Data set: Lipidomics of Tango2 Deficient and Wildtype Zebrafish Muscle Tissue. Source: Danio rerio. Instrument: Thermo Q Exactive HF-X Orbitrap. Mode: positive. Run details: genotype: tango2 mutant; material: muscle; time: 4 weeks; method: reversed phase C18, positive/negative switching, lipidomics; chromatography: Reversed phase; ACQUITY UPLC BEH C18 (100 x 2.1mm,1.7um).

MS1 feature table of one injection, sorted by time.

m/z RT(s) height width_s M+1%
840.591 543 3.2e6 10 -
902.567 544 2.4e7 6 52
611.503 544 2.2e7 9 48
826.536 544 1.6e7 8 50
798.564 544 1.3e7 13 58
1648.136 544 1.1e7 13 96
740.558 544 8.8e6 9 51
445.368 544 8.5e6 9 31
762.544 544 7.7e6 9 40
918.541 544 6.3e6 5 -
1131.316 544 5.9e6 34 -
337.274 544 5.3e6 10 -
726.546 544 4.5e6 16 -
715.546 544 4.2e6 13 -
602.478 544 3.5e6 5 -
264.269 544 3.3e6 5 -
681.651 544 3.0e6 17 -
279.093 544 2.9e6 40 -
520.509 544 2.9e6 6 -
585.452 544 2.9e6 9 -
774.564 545 6.6e6 9 57
384.326 545 6.6e6 13 -
894.600 545 6.1e6 8 53
682.561 545 5.6e6 6 -
1204.335 545 5.3e6 322 -
250.053 545 2.9e6 12 -
685.624 546 1.7e7 12 59
752.521 546 1.5e7 8 45
1056.297 546 9.3e6 477 -
894.542 546 7.3e6 5 52
1713.167 546 4.9e6 9 60
736.548 546 3.4e6 8 -
1501.411 546 3.0e6 13 70
764.522 548 3.2e7 9 49
667.614 548 3.0e7 12 51
665.655 548 8.6e6 12 45
1194.819 548 8.3e6 10 81
1034.721 548 7.6e6 7 -
1460.071 548 6.7e6 9 74
1552.032 548 6.1e6 7 85
386.342 548 5.2e6 12 -
661.483 548 5.1e6 7 -
701.559 548 5.1e6 13 34
1351.374 548 4.1e6 192 -
666.601 548 3.5e6 12 -
1007.521 548 3.4e6 9 -
268.263 548 3.0e6 14 -
1573.431 548 2.8e6 16 -
705.556 548 2.7e6 12 -
1576.035 549 4.3e7 7 97
810.504 549 2.1e7 8 56
714.543 549 1.0e7 13 -
678.509 549 8.7e6 7 49
1556.074 549 6.6e6 9 105
826.480 549 5.6e6 7 -
911.563 549 5.2e6 19 -
1530.047 549 4.3e6 7 80
385.274 549 3.3e6 12 -
785.516 549 3.3e6 6 -
354.279 549 2.9e6 7 -
898.596 550 5.2e7 8 53
712.492 550 4.0e7 8 45
571.472 550 2.4e7 8 46
1526.019 550 2.1e7 5 94
1594.088 550 1.1e7 14 103
1500.005 550 7.6e6 5 103
760.488 550 5.7e6 6 -
1488.095 550 5.7e6 5 -
881.517 550 5.5e6 9 -
1651.150 550 5.1e6 14 -
1607.093 550 4.9e6 8 -
982.279 550 3.9e6 25 -
772.550 550 3.8e6 12 77
784.511 550 3.3e6 13 -
1279.354 550 3.0e6 16 -
904.635 550 2.9e6 13 -
1665.160 550 2.8e6 10 -
692.522 552 4.0e7 8 -
1568.069 552 1.3e7 10 83
1514.109 552 1.2e7 6 -
587.504 552 8.2e6 9 44
1476.006 552 6.3e6 5 104
737.582 552 3.8e6 5 -
1638.148 553 1.9e7 14 91
746.511 553 1.2e7 6 50
1630.147 553 1.1e7 6 90
859.533 553 9.7e6 6 40
1605.137 553 7.4e6 5 -
1485.076 553 6.8e6 9 -
1472.071 553 6.4e6 16 89
907.530 553 5.4e6 9 -
585.488 553 4.9e6 14 -
896.581 553 3.9e6 5 -
1506.055 553 3.6e6 8 -
494.566 553 3.5e6 6 -
1206.332 553 3.1e6 13 -
1598.119 554 4.5e7 12 93
723.534 554 4.4e7 6 50
1654.147 554 3.9e7 6 90
1544.104 554 2.1e7 5 106
1518.056 554 1.4e7 12 92
1680.163 554 1.4e7 6 119
437.801 554 9.8e6 8 48
218.838 554 6.0e6 10 -
652.538 554 3.8e6 6 -
1548.104 556 4.6e7 10 97
802.536 556 3.6e7 10 55
1574.119 556 3.5e7 18 94
1510.087 556 3.2e7 10 94
1570.126 556 2.7e7 7 98
885.549 556 1.9e7 9 49
1498.084 556 1.5e7 10 92
902.578 556 1.4e7 9 70
786.560 556 9.7e6 9 58
785.562 556 4.6e6 12 -
1604.138 556 4.3e6 12 -
689.559 557 3.9e7 9 47
1618.085 557 1.2e7 7 100
1644.098 557 1.1e7 8 100
1597.139 557 9.8e6 7 -
1469.112 557 9.2e6 7 89
1583.100 557 5.2e6 9 -
339.289 557 3.8e6 14 -
697.519 558 4.8e7 8 48
1624.139 558 2.6e7 14 83
1666.148 558 2.0e7 8 116
1494.111 558 8.6e6 5 94
677.560 558 8.5e6 7 -
1520.120 558 7.5e6 5 -
1688.165 558 6.2e6 9 88
1593.131 558 6.2e6 9 -
496.340 558 5.3e6 8 -
802.575 558 3.3e6 23 -
822.600 559 2.3e7 7 -
834.530 559 2.1e7 14 61
1692.160 559 1.7e7 4 105
335.258 559 1.4e7 6 -
637.483 559 1.3e7 6 50
844.526 559 8.7e6 5 46
1532.087 559 4.4e6 22 -
813.580 559 4.0e6 13 -
623.534 559 3.8e6 5 -
673.520 561 4.2e7 8 59
752.559 561 3.3e7 8 51
844.586 561 2.6e7 9 63
808.516 561 1.5e7 16 59
654.510 561 1.4e7 6 -
1643.148 561 9.4e6 6 -
863.598 561 6.5e6 5 -
282.279 561 2.7e6 35 -
692.522 562 4.2e7 8 41
575.504 562 2.5e7 8 35
788.575 562 1.0e7 18 -
1474.086 563 2.5e7 8 95
1606.146 563 1.7e7 6 111
1486.084 563 1.6e7 9 72
1632.162 563 1.4e7 8 114
750.509 563 1.2e7 8 -
776.559 563 1.1e7 8 45
794.507 563 1.0e7 8 -
762.560 563 9.4e6 9 -
1449.070 563 7.1e6 5 -
609.487 563 5.5e6 15 -
601.519 565 5.8e7 8 41
778.536 565 3.7e7 9 46
637.517 565 1.6e7 17 45
1477.134 565 1.3e7 6 124
1446.110 565 8.2e6 6 -
861.550 565 6.4e6 6 -
821.532 565 6.3e6 10 -
587.466 565 5.1e6 9 -
1500.102 566 4.7e7 9 96
1504.153 566 1.3e7 6 -
1573.142 566 9.9e6 9 -
1558.092 566 4.3e6 11 -
776.522 567 1.4e7 13 51
635.503 567 1.0e7 13 -
1471.120 567 7.7e6 10 -
727.512 567 4.8e6 23 -
1526.117 569 4.6e7 10 89
820.527 569 1.2e7 12 -
1691.187 569 9.4e6 5 -
789.579 569 5.2e6 13 -
1520.070 570 2.7e7 8 96
1494.055 570 6.8e6 8 -
773.589 570 5.9e6 8 -
339.289 570 5.2e6 5 -
980.274 570 3.9e6 12 -
652.537 570 3.3e6 5 -
665.655 570 3.2e6 6 -
226.120 570 2.7e6 21 -
1591.147 571 5.5e7 18 -
740.559 571 4.7e7 6 43
840.553 571 4.0e7 10 52
885.549 571 3.7e7 6 56
902.576 571 2.6e7 6 50
884.617 571 1.9e7 5 -
1502.019 571 1.7e7 5 82
699.536 571 1.6e7 9 58
706.539 571 1.2e7 5 -
